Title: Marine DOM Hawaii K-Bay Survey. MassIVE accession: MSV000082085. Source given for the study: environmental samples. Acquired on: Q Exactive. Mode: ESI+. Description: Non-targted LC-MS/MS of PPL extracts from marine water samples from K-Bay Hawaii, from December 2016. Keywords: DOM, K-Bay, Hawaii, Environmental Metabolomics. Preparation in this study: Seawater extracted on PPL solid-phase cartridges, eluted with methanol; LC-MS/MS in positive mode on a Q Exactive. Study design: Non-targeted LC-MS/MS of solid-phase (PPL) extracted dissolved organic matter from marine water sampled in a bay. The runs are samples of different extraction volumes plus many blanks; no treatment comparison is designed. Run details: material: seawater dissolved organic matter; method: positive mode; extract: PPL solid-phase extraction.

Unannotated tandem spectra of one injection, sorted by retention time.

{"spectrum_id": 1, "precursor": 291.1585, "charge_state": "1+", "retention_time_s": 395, "mz_array": [291.157, 273.148, 245.153, 135.117, 145.101, 153.127, 231.138, 107.086, 159.117, 157.101, 131.086, 143.087, 95.086, 173.133, 185.133, 275.130, 121.101, 171.116], "intensity_array": [999, 376, 359, 318, 318, 274, 261, 255, 253, 237, 232, 225, 224, 209, 208, 206, 200, 190]}

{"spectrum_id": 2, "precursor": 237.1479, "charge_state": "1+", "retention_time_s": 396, "mz_array": [237.148, 159.117, 219.138, 177.128, 181.086, 163.076, 133.101, 191.106, 135.080, 213.923, 109.065, 121.101, 119.086, 107.085, 121.065, 99.044, 145.101, 192.138], "intensity_array": [999, 235, 145, 127, 126, 120, 94, 93, 92, 79, 77, 76, 76, 70, 65, 64, 61, 60]}

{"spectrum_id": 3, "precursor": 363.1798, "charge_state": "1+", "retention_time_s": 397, "mz_array": [363.179, 345.169, 347.150, 299.163, 317.175, 327.159, 346.170, 301.143, 257.154, 281.153, 329.137, 171.117, 271.169, 301.180, 145.101, 329.175, 107.085, 175.112], "intensity_array": [999, 347, 240, 217, 210, 198, 192, 172, 166, 163, 148, 144, 143, 134, 133, 132, 127, 127]}

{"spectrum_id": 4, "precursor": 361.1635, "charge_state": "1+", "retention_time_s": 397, "mz_array": [361.163, 343.154, 297.147, 345.169, 299.164, 227.143, 315.159, 325.142, 145.101, 269.154, 95.086, 209.133, 119.086, 81.070, 344.189, 159.117, 255.138, 344.154], "intensity_array": [999, 219, 185, 158, 146, 144, 119, 112, 111, 110, 104, 95, 93, 92, 91, 87, 86, 84]}

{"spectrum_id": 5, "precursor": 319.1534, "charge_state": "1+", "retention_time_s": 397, "mz_array": [319.153, 301.142, 159.117, 213.127, 255.137, 273.148, 157.101, 301.179, 273.184, 302.179, 241.121, 107.086, 227.143, 133.101, 171.117, 121.101, 173.133, 217.123], "intensity_array": [999, 324, 233, 208, 192, 188, 172, 169, 169, 160, 159, 155, 154, 152, 151, 147, 146, 139]}

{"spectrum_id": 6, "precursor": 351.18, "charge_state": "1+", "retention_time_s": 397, "mz_array": [351.178, 335.148, 317.138, 333.169, 287.164, 317.175, 159.117, 289.143, 315.157, 335.186, 271.133, 334.172, 109.065, 145.101, 229.122, 107.085, 217.122, 273.148], "intensity_array": [999, 828, 586, 573, 494, 444, 419, 414, 405, 388, 368, 364, 359, 357, 335, 318, 311, 303]}

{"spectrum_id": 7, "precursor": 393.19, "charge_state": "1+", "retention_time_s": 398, "mz_array": [393.187, 377.158, 359.148, 375.181, 157.102, 171.117, 331.153, 313.143, 121.101, 329.174, 357.169, 135.080, 331.190, 119.085, 93.070, 329.138, 213.127, 227.143], "intensity_array": [999, 546, 350, 314, 268, 257, 240, 220, 216, 210, 208, 203, 198, 197, 193, 193, 190, 189]}

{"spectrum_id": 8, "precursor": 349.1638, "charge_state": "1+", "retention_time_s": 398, "mz_array": [349.162, 331.154, 285.148, 333.170, 303.158, 287.163, 257.153, 332.154, 313.143, 157.102, 171.117, 107.085, 332.190, 243.138, 315.159, 173.096, 285.184, 197.132], "intensity_array": [999, 345, 322, 306, 301, 216, 212, 204, 202, 198, 191, 185, 173, 172, 170, 167, 166, 163]}

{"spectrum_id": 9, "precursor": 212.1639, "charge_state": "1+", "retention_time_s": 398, "mz_array": [166.159, 212.165, 149.133, 93.070, 81.070, 83.086, 107.085, 121.101, 159.117, 111.080, 95.085, 97.065, 167.143, 135.117, 195.137, 109.101, 145.043, 88.076], "intensity_array": [999, 962, 841, 493, 492, 395, 377, 304, 301, 279, 248, 235, 206, 200, 193, 191, 171, 170]}

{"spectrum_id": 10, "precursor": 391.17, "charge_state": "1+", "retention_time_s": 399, "mz_array": [149.023, 391.172, 167.034, 150.027, 357.168, 373.161, 329.173, 375.182, 373.201, 355.155, 374.163, 157.101, 283.168, 355.191, 345.168, 95.086, 107.085, 315.159], "intensity_array": [999, 224, 98, 82, 64, 58, 52, 49, 41, 37, 36, 36, 35, 35, 34, 33, 31, 30]}

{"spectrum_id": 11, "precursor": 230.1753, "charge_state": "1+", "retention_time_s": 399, "mz_array": [212.165, 166.159, 149.133, 213.168, 167.143, 83.086, 93.070, 184.170, 195.138, 107.086, 159.117, 81.070, 109.101, 194.154, 121.101, 167.162, 111.080, 95.085], "intensity_array": [999, 299, 226, 188, 89, 86, 74, 70, 65, 64, 54, 53, 52, 51, 51, 43, 42, 40]}

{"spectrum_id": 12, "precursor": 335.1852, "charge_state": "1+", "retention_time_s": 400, "mz_array": [335.184, 317.175, 317.138, 289.143, 271.166, 318.174, 271.136, 107.086, 319.154, 273.148, 299.164, 161.096, 289.179, 159.117, 171.116, 185.132, 119.086, 145.101], "intensity_array": [999, 418, 341, 303, 290, 289, 287, 272, 264, 253, 244, 243, 242, 241, 235, 221, 219, 217]}

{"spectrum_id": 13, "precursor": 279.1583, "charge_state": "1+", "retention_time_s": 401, "mz_array": [279.157, 261.149, 101.060, 149.096, 159.117, 161.096, 149.024, 233.154, 121.101, 81.070, 147.117, 119.086, 175.112, 177.091, 145.102, 243.138, 203.106, 133.101], "intensity_array": [999, 279, 231, 218, 210, 201, 191, 188, 181, 178, 176, 175, 171, 163, 162, 161, 160, 137]}

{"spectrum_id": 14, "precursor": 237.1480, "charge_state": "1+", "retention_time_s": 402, "mz_array": [237.149, 159.117, 181.086, 219.138, 177.127, 163.076, 135.080, 133.101, 137.060, 121.065, 160.120, 109.065, 173.133, 93.070, 131.085, 121.101, 119.085, 139.075], "intensity_array": [999, 208, 116, 106, 101, 78, 65, 57, 50, 48, 47, 46, 46, 44, 42, 41, 40, 40]}

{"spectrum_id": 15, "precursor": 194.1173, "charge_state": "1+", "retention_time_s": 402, "mz_array": [194.117, 135.044, 136.047, 107.049, 121.101, 137.096, 107.086, 135.116, 177.127, 93.070, 149.096, 149.133, 135.080, 89.060, 95.086, 163.039, 159.117, 111.080], "intensity_array": [999, 492, 48, 44, 26, 26, 20, 19, 18, 15, 13, 13, 13, 11, 11, 10, 6, 5]}

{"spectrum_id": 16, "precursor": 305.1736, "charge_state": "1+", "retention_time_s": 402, "mz_array": [305.173, 287.163, 259.170, 159.117, 157.101, 241.158, 171.117, 107.086, 185.133, 145.101, 245.154, 287.128, 229.121, 269.154, 93.070, 201.127, 241.122, 143.085], "intensity_array": [999, 472, 279, 256, 248, 220, 212, 210, 208, 193, 190, 181, 178, 174, 174, 173, 172, 169]}

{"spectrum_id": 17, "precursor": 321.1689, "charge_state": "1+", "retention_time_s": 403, "mz_array": [321.168, 303.158, 257.153, 275.164, 304.159, 285.148, 145.101, 159.117, 119.086, 107.086, 261.148, 229.159, 133.101, 215.143, 175.112, 171.116, 201.128, 157.101], "intensity_array": [999, 353, 279, 251, 241, 205, 195, 190, 166, 150, 150, 149, 144, 144, 141, 130, 121, 121]}

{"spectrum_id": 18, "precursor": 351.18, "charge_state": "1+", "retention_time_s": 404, "mz_array": [351.178, 335.148, 287.164, 333.169, 289.143, 317.175, 317.137, 271.170, 315.158, 334.172, 145.101, 305.174, 171.117, 95.086, 107.086, 335.185, 243.138, 229.122], "intensity_array": [999, 796, 670, 650, 498, 496, 459, 422, 415, 408, 397, 393, 393, 354, 352, 350, 342, 338]}

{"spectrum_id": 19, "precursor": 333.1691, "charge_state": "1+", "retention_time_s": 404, "mz_array": [333.168, 315.158, 287.164, 269.153, 171.116, 145.101, 157.101, 315.195, 249.134, 119.085, 107.086, 159.117, 185.133, 135.080, 183.117, 227.143, 316.159, 173.132], "intensity_array": [999, 345, 325, 227, 224, 208, 208, 204, 175, 167, 166, 165, 164, 157, 154, 152, 150, 149]}

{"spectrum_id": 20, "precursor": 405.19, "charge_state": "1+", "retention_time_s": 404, "mz_array": [405.191, 387.180, 341.175, 121.101, 371.186, 183.117, 359.185, 388.178, 343.191, 369.171, 81.070, 107.085, 389.197, 171.116, 133.101, 313.178, 327.159, 157.101], "intensity_array": [999, 278, 178, 154, 154, 144, 142, 140, 132, 131, 127, 127, 123, 119, 116, 115, 114, 111]}

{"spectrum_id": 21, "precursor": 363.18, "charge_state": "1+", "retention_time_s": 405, "mz_array": [363.179, 345.170, 299.164, 347.149, 257.154, 347.183, 329.174, 327.158, 317.174, 301.143, 271.169, 346.170, 301.180, 149.023, 171.117, 119.086, 197.132, 283.169], "intensity_array": [999, 452, 281, 257, 225, 221, 215, 215, 190, 185, 185, 168, 160, 156, 151, 147, 141, 140]}

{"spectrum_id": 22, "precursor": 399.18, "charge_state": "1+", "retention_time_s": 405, "mz_array": [399.178, 359.184, 365.160, 319.154, 347.148, 359.146, 337.165, 135.081, 365.197, 107.086, 119.086, 301.143, 319.190, 273.148, 109.102, 101.060, 111.044, 123.080], "intensity_array": [999, 239, 210, 209, 208, 191, 182, 173, 168, 167, 166, 165, 142, 139, 137, 135, 134, 133]}

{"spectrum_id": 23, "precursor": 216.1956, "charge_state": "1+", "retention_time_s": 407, "mz_array": [163.148, 83.086, 181.159, 97.101, 107.086, 81.070, 121.101, 95.086, 198.185, 111.080, 97.065, 125.096, 164.152, 93.070, 109.101, 135.117, 216.196, 182.162], "intensity_array": [999, 583, 495, 467, 404, 360, 326, 302, 275, 223, 204, 197, 197, 186, 138, 107, 106, 102]}

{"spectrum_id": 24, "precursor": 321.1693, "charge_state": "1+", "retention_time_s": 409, "mz_array": [321.167, 303.158, 257.153, 275.163, 145.101, 261.148, 121.101, 107.086, 119.085, 133.101, 285.147, 159.117, 157.101, 171.116, 161.096, 201.127, 147.116, 304.158], "intensity_array": [999, 267, 216, 192, 164, 154, 139, 137, 134, 128, 127, 127, 121, 117, 115, 107, 103, 99]}

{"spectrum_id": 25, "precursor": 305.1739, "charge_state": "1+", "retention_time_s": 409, "mz_array": [305.173, 287.163, 259.168, 95.086, 121.101, 107.085, 171.117, 145.101, 157.101, 241.159, 135.081, 159.117, 203.106, 199.148, 288.164, 93.070, 246.221, 175.112], "intensity_array": [999, 432, 263, 207, 196, 195, 190, 186, 183, 183, 179, 176, 175, 175, 166, 165, 159, 155]}

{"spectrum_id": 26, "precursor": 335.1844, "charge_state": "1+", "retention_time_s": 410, "mz_array": [335.184, 317.175, 271.169, 301.143, 319.154, 299.164, 289.143, 289.178, 119.086, 173.133, 318.175, 271.132, 107.086, 317.138, 243.138, 157.101, 109.065, 171.117], "intensity_array": [999, 569, 433, 427, 344, 314, 300, 275, 256, 255, 254, 249, 241, 240, 233, 227, 225, 219]}

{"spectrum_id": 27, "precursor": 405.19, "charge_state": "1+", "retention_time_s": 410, "mz_array": [405.188, 389.160, 387.178, 343.191, 107.086, 388.180, 371.187, 343.155, 341.174, 119.086, 81.070, 135.080, 157.102, 197.133, 171.117, 173.097, 95.086, 191.107], "intensity_array": [999, 250, 211, 197, 194, 183, 180, 176, 165, 161, 144, 142, 129, 91, 88, 87, 87, 87]}

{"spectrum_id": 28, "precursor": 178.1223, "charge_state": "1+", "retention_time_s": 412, "mz_array": [178.123, 119.049, 91.054, 120.053, 133.101, 161.097, 92.058, 119.086, 88.022, 133.065], "intensity_array": [999, 441, 145, 54, 23, 14, 14, 11, 10, 9]}

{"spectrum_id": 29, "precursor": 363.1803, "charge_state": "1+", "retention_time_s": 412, "mz_array": [363.178, 345.169, 347.149, 299.163, 347.186, 327.159, 271.169, 329.174, 317.175, 85.065, 281.154, 346.170, 301.142, 119.085, 283.168, 329.138, 257.154, 157.101], "intensity_array": [999, 353, 270, 244, 215, 212, 208, 191, 178, 174, 171, 168, 167, 166, 164, 162, 162, 158]}

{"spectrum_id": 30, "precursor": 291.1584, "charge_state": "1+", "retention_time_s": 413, "mz_array": [291.157, 273.149, 145.101, 245.153, 107.086, 259.956, 231.138, 273.185, 157.102, 213.128, 274.149, 171.117, 187.112, 105.070, 93.070, 163.112, 173.096, 133.101], "intensity_array": [999, 370, 248, 224, 203, 197, 196, 160, 159, 158, 155, 153, 148, 147, 145, 145, 138, 93]}

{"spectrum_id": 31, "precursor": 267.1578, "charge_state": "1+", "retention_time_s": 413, "mz_array": [267.157, 151.076, 249.148, 193.086, 189.127, 231.138, 119.086, 251.128, 211.096, 203.143, 107.086, 165.091, 95.086, 121.101, 205.123, 81.070, 123.080, 109.065], "intensity_array": [999, 696, 483, 461, 288, 235, 228, 223, 204, 178, 174, 164, 162, 160, 159, 148, 145, 94]}

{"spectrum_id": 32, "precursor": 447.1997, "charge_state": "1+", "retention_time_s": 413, "mz_array": [447.198, 107.085, 95.085, 367.190, 145.101, 429.233, 119.085, 121.101, 109.101, 109.065, 173.095, 241.122, 121.065, 165.091, 283.131, 369.168, 83.049, 177.091], "intensity_array": [999, 307, 273, 265, 251, 171, 163, 157, 157, 151, 150, 146, 140, 134, 131, 130, 130, 128]}

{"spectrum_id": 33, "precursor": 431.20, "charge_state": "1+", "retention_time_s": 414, "mz_array": [107.086, 135.080, 95.085, 413.195, 133.101, 109.101, 145.102, 93.070, 159.081, 367.189, 95.049, 197.132, 143.086, 135.117, 97.065, 105.070, 90.976, 225.128], "intensity_array": [999, 554, 531, 531, 527, 520, 501, 498, 480, 475, 457, 441, 441, 438, 434, 420, 399, 398]}

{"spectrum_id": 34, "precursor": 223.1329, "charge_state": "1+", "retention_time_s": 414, "mz_array": [165.091, 223.133, 165.055, 93.070, 176.981, 205.122, 121.065, 163.112, 199.997, 107.086, 155.975, 119.086, 177.128, 95.086, 159.117, 121.101, 200.972, 181.122], "intensity_array": [999, 901, 669, 608, 397, 397, 390, 378, 344, 342, 311, 306, 294, 292, 281, 264, 224, 210]}

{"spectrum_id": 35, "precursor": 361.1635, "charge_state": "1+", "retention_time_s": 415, "mz_array": [361.163, 343.154, 99.080, 315.159, 345.171, 299.164, 297.148, 269.154, 343.192, 121.101, 255.137, 81.070, 171.117, 119.086, 107.085, 344.154, 109.101, 95.086], "intensity_array": [999, 184, 176, 170, 156, 151, 135, 128, 126, 118, 117, 104, 101, 99, 88, 84, 61, 61]}

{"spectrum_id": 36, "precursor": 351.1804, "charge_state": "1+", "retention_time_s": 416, "mz_array": [351.178, 317.175, 335.148, 335.186, 317.138, 315.158, 101.060, 287.164, 333.169, 271.170, 107.086, 289.179, 159.117, 289.143, 121.101, 261.148, 171.117, 145.101], "intensity_array": [999, 837, 713, 589, 575, 566, 532, 519, 504, 491, 490, 478, 476, 466, 445, 439, 396, 394]}

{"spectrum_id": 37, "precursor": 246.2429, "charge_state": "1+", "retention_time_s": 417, "mz_array": [124.087, 246.243, 88.076, 228.232, 201.127, 229.123, 159.117, 106.086, 145.101, 148.087, 165.114, 187.111, 173.096, 204.111, 83.086, 159.081, 205.123, 105.070], "intensity_array": [999, 766, 73, 70, 44, 42, 41, 40, 34, 33, 29, 27, 24, 16, 16, 14, 14, 14]}

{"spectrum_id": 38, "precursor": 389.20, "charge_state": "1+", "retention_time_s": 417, "mz_array": [389.194, 371.186, 95.085, 121.101, 81.070, 343.191, 133.101, 371.148, 105.070, 353.175, 107.086, 223.149, 349.161, 93.070, 171.117, 372.186, 109.101, 121.065], "intensity_array": [999, 119, 112, 110, 109, 105, 103, 95, 62, 60, 59, 58, 58, 55, 54, 54, 53, 53]}

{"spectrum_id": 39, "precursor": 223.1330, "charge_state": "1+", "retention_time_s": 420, "mz_array": [223.133, 165.055, 93.070, 165.091, 177.128, 107.085, 121.065, 176.981, 205.122, 121.101, 181.123, 163.111, 159.117, 97.029, 119.086, 149.096, 95.086, 135.117], "intensity_array": [999, 931, 872, 617, 585, 495, 467, 440, 436, 433, 426, 403, 364, 346, 342, 326, 314, 314]}

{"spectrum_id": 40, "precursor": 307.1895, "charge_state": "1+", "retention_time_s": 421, "mz_array": [151.075, 207.138, 307.188, 189.127, 289.178, 123.080, 109.065, 119.086, 233.116, 289.142, 231.137, 152.078, 159.116, 240.195, 261.147, 133.101, 173.132, 249.148], "intensity_array": [999, 451, 424, 349, 192, 149, 145, 123, 113, 113, 112, 110, 105, 98, 97, 94, 93, 92]}

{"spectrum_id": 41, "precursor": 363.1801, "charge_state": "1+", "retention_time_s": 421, "mz_array": [363.178, 345.171, 317.173, 327.159, 299.164, 301.143, 301.180, 347.185, 346.171, 157.101, 95.086, 119.086, 347.148, 271.169, 329.175, 283.169, 179.106, 107.086], "intensity_array": [999, 424, 239, 234, 232, 203, 198, 187, 180, 178, 178, 176, 173, 168, 166, 165, 151, 149]}

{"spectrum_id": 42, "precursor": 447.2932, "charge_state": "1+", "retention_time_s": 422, "mz_array": [447.293, 145.101, 107.085, 121.101, 159.080, 395.183, 429.191, 123.080, 173.097, 133.101, 135.081, 109.101, 185.133, 81.070, 109.065, 95.049, 119.085, 105.070], "intensity_array": [999, 31, 29, 27, 17, 16, 16, 16, 16, 15, 15, 15, 14, 14, 13, 13, 12, 12]}

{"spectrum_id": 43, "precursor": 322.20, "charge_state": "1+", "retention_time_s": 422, "mz_array": [322.201, 304.190, 121.065, 305.175, 124.076, 209.081, 287.164, 220.134, 259.133, 259.170, 247.133, 107.085, 305.137, 231.137, 133.102, 109.065, 286.179, 161.096], "intensity_array": [999, 275, 140, 113, 103, 100, 73, 65, 63, 57, 54, 54, 52, 51, 51, 48, 48, 48]}

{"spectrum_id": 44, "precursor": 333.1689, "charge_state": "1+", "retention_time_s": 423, "mz_array": [333.168, 315.158, 287.163, 269.153, 315.195, 171.117, 107.086, 185.132, 157.101, 159.117, 133.101, 145.101, 95.086, 297.148, 119.086, 259.169, 173.133, 199.149], "intensity_array": [999, 275, 247, 224, 174, 167, 149, 149, 146, 144, 137, 137, 130, 129, 129, 127, 123, 122]}

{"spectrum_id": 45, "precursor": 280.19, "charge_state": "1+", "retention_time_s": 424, "mz_array": [280.188, 151.075, 195.139, 249.149, 193.086, 263.163, 189.127, 263.125, 213.128, 107.086, 147.081, 121.102, 101.060, 217.123, 231.139, 175.076, 147.117, 105.071], "intensity_array": [999, 183, 160, 138, 136, 134, 130, 110, 101, 94, 91, 89, 86, 82, 81, 76, 75, 73]}

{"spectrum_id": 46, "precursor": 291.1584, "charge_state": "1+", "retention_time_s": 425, "mz_array": [291.157, 273.148, 245.153, 111.081, 273.184, 231.138, 157.101, 185.133, 145.101, 199.148, 105.070, 227.143, 133.101, 119.086, 159.081, 107.085, 173.133, 203.107], "intensity_array": [999, 319, 274, 200, 192, 184, 170, 166, 156, 153, 152, 146, 145, 145, 136, 135, 131, 89]}

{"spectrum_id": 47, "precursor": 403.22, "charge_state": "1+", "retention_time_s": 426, "mz_array": [403.220, 385.203, 133.101, 121.101, 386.200, 123.081, 161.096, 387.182, 157.101, 145.101, 297.148, 171.117, 107.086, 81.070, 339.158, 359.184, 341.136, 253.158], "intensity_array": [999, 277, 244, 223, 149, 148, 140, 132, 125, 123, 122, 121, 120, 116, 112, 111, 111, 111]}

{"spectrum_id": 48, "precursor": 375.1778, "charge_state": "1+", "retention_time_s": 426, "mz_array": [375.178, 357.169, 311.163, 283.168, 269.153, 329.175, 357.205, 339.158, 199.111, 185.132, 107.086, 81.070, 358.168, 121.101, 223.149, 133.101, 197.133, 359.187], "intensity_array": [999, 148, 130, 115, 115, 101, 101, 94, 62, 61, 60, 59, 58, 58, 57, 56, 56, 55]}

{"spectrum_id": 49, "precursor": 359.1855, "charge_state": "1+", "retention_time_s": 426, "mz_array": [359.184, 319.152, 107.086, 341.175, 119.086, 295.169, 341.139, 145.101, 95.086, 342.173, 199.111, 185.094, 313.179, 135.080, 173.095, 171.116, 211.114, 81.070], "intensity_array": [999, 131, 127, 124, 116, 75, 75, 73, 69, 68, 64, 62, 61, 60, 59, 59, 58, 57]}

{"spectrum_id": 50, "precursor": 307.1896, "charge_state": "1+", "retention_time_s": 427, "mz_array": [151.075, 207.138, 307.190, 189.127, 152.079, 109.065, 123.080, 289.179, 208.142, 249.148, 145.101, 231.138, 119.086, 187.112, 95.086, 290.180, 271.168, 213.128], "intensity_array": [999, 440, 315, 303, 132, 129, 124, 119, 68, 65, 62, 57, 55, 52, 51, 47, 46, 44]}

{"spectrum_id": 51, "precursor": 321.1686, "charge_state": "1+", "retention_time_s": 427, "mz_array": [321.167, 303.158, 257.154, 275.164, 304.159, 285.148, 215.143, 119.085, 305.175, 201.127, 303.193, 145.101, 261.148, 187.112, 95.086, 287.163, 121.101, 243.137], "intensity_array": [999, 290, 180, 141, 126, 114, 110, 105, 103, 103, 99, 98, 92, 91, 91, 91, 90, 90]}

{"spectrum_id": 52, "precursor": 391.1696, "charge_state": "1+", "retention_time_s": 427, "mz_array": [149.023, 391.172, 150.027, 167.034, 329.175, 375.183, 373.160, 357.170, 327.159, 95.086, 373.201, 347.186, 159.117, 355.191, 311.164, 157.101, 211.111, 107.086], "intensity_array": [999, 170, 85, 77, 54, 53, 50, 43, 41, 41, 40, 37, 34, 31, 31, 30, 25, 17]}

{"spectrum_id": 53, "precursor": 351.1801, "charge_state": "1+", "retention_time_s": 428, "mz_array": [101.060, 351.184, 333.169, 271.169, 287.163, 109.101, 335.148, 317.174, 315.159, 121.101, 159.117, 335.186, 289.144, 107.086, 334.170, 289.180, 81.070, 269.153], "intensity_array": [999, 410, 305, 274, 274, 266, 264, 239, 231, 230, 227, 225, 217, 215, 209, 197, 185, 181]}

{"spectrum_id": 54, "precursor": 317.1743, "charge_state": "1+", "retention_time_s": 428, "mz_array": [317.174, 271.169, 299.163, 107.086, 159.117, 157.102, 95.086, 135.080, 133.101, 145.101, 197.133, 237.185, 109.101, 119.086, 257.154, 253.157, 183.117, 299.199], "intensity_array": [999, 450, 383, 350, 289, 222, 219, 219, 214, 214, 213, 202, 201, 195, 189, 186, 185, 185]}

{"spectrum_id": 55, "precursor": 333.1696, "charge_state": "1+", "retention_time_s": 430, "mz_array": [333.168, 315.159, 287.164, 269.154, 121.101, 119.086, 315.195, 107.085, 217.086, 145.101, 157.101, 159.117, 197.132, 105.070, 123.081, 147.080, 271.169, 171.117], "intensity_array": [999, 322, 230, 175, 172, 171, 162, 147, 147, 147, 142, 138, 136, 136, 129, 125, 123, 122]}

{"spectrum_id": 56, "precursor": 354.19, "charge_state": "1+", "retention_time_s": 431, "mz_array": [319.154, 291.160, 337.165, 245.154, 273.149, 301.143, 107.086, 95.086, 119.086, 159.117, 109.101, 109.065, 121.101, 93.070, 157.101, 145.102, 301.177, 177.091], "intensity_array": [999, 637, 632, 533, 491, 457, 378, 367, 352, 329, 329, 328, 326, 322, 321, 302, 248, 201]}

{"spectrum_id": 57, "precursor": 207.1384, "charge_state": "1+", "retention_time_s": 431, "mz_array": [84.960, 143.997, 102.970, 125.986, 120.981, 149.060, 162.007, 207.139, 151.075, 147.117, 165.128, 189.128, 165.114, 184.970, 167.013, 109.101, 107.086, 123.080], "intensity_array": [999, 431, 197, 190, 71, 58, 43, 43, 30, 26, 22, 21, 21, 21, 19, 17, 15, 13]}

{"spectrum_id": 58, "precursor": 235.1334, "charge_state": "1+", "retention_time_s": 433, "mz_array": [235.133, 177.091, 189.127, 177.055, 163.112, 179.107, 119.086, 217.122, 175.112, 105.070, 147.117, 133.101, 151.075, 145.101, 175.075, 149.096, 178.094, 107.086], "intensity_array": [999, 615, 213, 205, 179, 175, 169, 156, 148, 134, 132, 131, 125, 78, 76, 69, 67, 67]}

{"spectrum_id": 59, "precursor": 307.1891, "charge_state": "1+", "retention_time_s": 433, "mz_array": [307.189, 231.138, 289.179, 151.076, 159.117, 133.101, 289.142, 173.133, 145.101, 243.138, 261.149, 119.086, 271.170, 107.085, 189.127, 291.160, 109.065, 121.101], "intensity_array": [999, 412, 363, 363, 236, 231, 201, 201, 200, 200, 199, 196, 189, 183, 182, 176, 172, 171]}

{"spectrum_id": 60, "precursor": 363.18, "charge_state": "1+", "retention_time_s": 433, "mz_array": [363.178, 345.169, 347.185, 299.163, 329.175, 301.179, 149.023, 317.173, 107.086, 327.159, 271.170, 133.101, 283.168, 211.148, 329.137, 346.172, 257.153, 159.117], "intensity_array": [999, 376, 251, 242, 227, 191, 191, 172, 167, 166, 163, 163, 156, 154, 149, 147, 144, 138]}

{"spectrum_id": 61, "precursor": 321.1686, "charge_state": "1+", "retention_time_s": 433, "mz_array": [321.168, 303.158, 257.154, 275.164, 285.148, 133.101, 107.085, 159.117, 171.117, 121.101, 305.174, 287.163, 305.138, 157.101, 261.149, 119.086, 147.117, 187.112], "intensity_array": [999, 330, 257, 210, 201, 175, 171, 171, 165, 143, 142, 139, 136, 135, 134, 132, 132, 129]}

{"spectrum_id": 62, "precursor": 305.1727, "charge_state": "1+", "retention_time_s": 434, "mz_array": [305.173, 287.164, 259.169, 107.085, 185.132, 109.065, 288.164, 245.153, 151.075, 145.101, 161.096, 133.101, 159.117, 171.117, 259.134, 131.085, 147.080, 119.086], "intensity_array": [999, 385, 214, 204, 203, 189, 182, 179, 173, 170, 166, 162, 161, 160, 146, 91, 86, 86]}

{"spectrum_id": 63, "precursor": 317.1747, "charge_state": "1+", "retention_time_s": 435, "mz_array": [317.173, 271.169, 299.164, 107.085, 159.117, 257.153, 121.101, 81.070, 169.101, 171.117, 229.134, 145.101, 253.159, 300.164, 197.132, 135.080, 277.140, 239.142], "intensity_array": [999, 318, 283, 260, 229, 228, 227, 218, 210, 202, 125, 119, 117, 116, 114, 110, 103, 102]}

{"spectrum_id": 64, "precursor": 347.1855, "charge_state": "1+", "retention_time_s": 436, "mz_array": [347.184, 329.174, 283.169, 95.086, 301.179, 311.164, 159.117, 133.101, 331.153, 143.086, 119.086, 330.176, 107.086, 161.096, 121.065, 301.146, 145.101, 163.076], "intensity_array": [999, 299, 175, 170, 164, 151, 134, 126, 126, 125, 124, 111, 108, 104, 103, 84, 67, 67]}

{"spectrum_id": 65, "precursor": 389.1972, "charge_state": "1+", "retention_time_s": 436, "mz_array": [389.196, 107.085, 81.070, 325.181, 371.185, 372.223, 119.085, 373.164, 177.091, 157.102, 109.101, 193.085, 211.112, 185.132, 195.117, 121.101, 355.155, 243.137], "intensity_array": [999, 148, 122, 122, 107, 76, 74, 73, 70, 70, 69, 61, 61, 60, 59, 58, 58, 57]}

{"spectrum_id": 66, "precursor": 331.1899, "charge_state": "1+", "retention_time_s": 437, "mz_array": [331.189, 313.179, 107.086, 119.086, 285.184, 314.183, 171.117, 313.143, 133.101, 95.085, 121.101, 225.129, 145.101, 95.049, 197.132, 81.070, 295.169, 175.112], "intensity_array": [999, 369, 248, 232, 210, 176, 162, 159, 155, 151, 141, 116, 96, 89, 82, 81, 80, 77]}

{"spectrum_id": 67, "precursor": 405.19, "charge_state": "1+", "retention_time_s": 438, "mz_array": [405.185, 387.179, 107.086, 371.185, 145.101, 325.180, 173.096, 109.065, 341.175, 213.128, 323.164, 147.117, 341.213, 389.198, 135.081, 123.080, 157.101, 215.107], "intensity_array": [999, 261, 258, 237, 199, 122, 122, 115, 114, 113, 108, 103, 101, 100, 100, 99, 99, 97]}

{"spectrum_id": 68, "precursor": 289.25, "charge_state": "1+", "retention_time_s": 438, "mz_array": [226.180, 90.977, 227.184, 180.175, 244.192, 124.087, 271.169, 220.935, 228.232, 81.070, 166.098, 163.148, 93.070, 107.086, 95.085, 83.086, 198.185, 208.170], "intensity_array": [999, 230, 204, 108, 63, 56, 55, 53, 53, 45, 44, 42, 38, 38, 36, 36, 34, 32]}

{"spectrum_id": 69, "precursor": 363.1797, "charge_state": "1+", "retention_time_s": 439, "mz_array": [363.178, 345.170, 299.163, 329.174, 317.176, 90.977, 347.186, 283.169, 271.170, 300.147, 149.023, 327.159, 257.153, 147.080, 121.101, 107.086, 171.117, 133.101], "intensity_array": [999, 336, 307, 286, 258, 226, 205, 202, 196, 195, 193, 180, 166, 163, 159, 159, 155, 149]}

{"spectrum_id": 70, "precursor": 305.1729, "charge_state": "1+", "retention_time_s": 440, "mz_array": [305.173, 287.164, 259.169, 159.117, 241.159, 121.101, 107.086, 119.086, 201.127, 288.164, 245.154, 199.148, 269.154, 185.132, 171.117, 95.085, 133.101, 157.101], "intensity_array": [999, 366, 259, 219, 184, 182, 174, 160, 158, 157, 156, 153, 143, 92, 92, 91, 89, 89]}

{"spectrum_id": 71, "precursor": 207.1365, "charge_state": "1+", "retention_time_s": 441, "mz_array": [84.960, 143.997, 125.986, 102.970, 120.981, 149.060, 162.007, 207.139, 165.114, 184.969, 167.013, 147.117, 119.086, 166.097, 148.086], "intensity_array": [999, 380, 182, 171, 62, 54, 35, 28, 28, 19, 18, 11, 11, 10, 10]}

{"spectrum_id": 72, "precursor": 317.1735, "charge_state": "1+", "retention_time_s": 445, "mz_array": [317.174, 189.127, 299.164, 271.170, 119.086, 299.200, 161.133, 171.117, 107.085, 133.101, 157.101, 95.085, 299.126, 277.142, 143.086, 213.164, 183.117, 187.112], "intensity_array": [999, 626, 390, 285, 280, 263, 250, 220, 214, 206, 197, 189, 183, 120, 111, 111, 107, 107]}

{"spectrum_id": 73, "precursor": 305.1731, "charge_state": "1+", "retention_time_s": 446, "mz_array": [305.173, 287.164, 157.101, 259.169, 159.117, 245.154, 107.086, 173.133, 201.127, 133.101, 161.096, 109.065, 175.112, 119.085, 231.100, 269.153, 171.117, 241.158], "intensity_array": [999, 358, 232, 214, 200, 194, 190, 183, 181, 167, 159, 158, 157, 152, 148, 95, 94, 93]}

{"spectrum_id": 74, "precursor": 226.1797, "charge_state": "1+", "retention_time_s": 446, "mz_array": [226.180, 180.175, 163.148, 81.070, 83.086, 95.086, 107.085, 121.101, 97.101, 181.159, 208.170, 181.178, 93.070, 198.185, 173.132, 124.112, 111.080, 90.977], "intensity_array": [999, 694, 320, 253, 237, 218, 187, 161, 151, 113, 107, 105, 96, 93, 85, 76, 74, 74]}
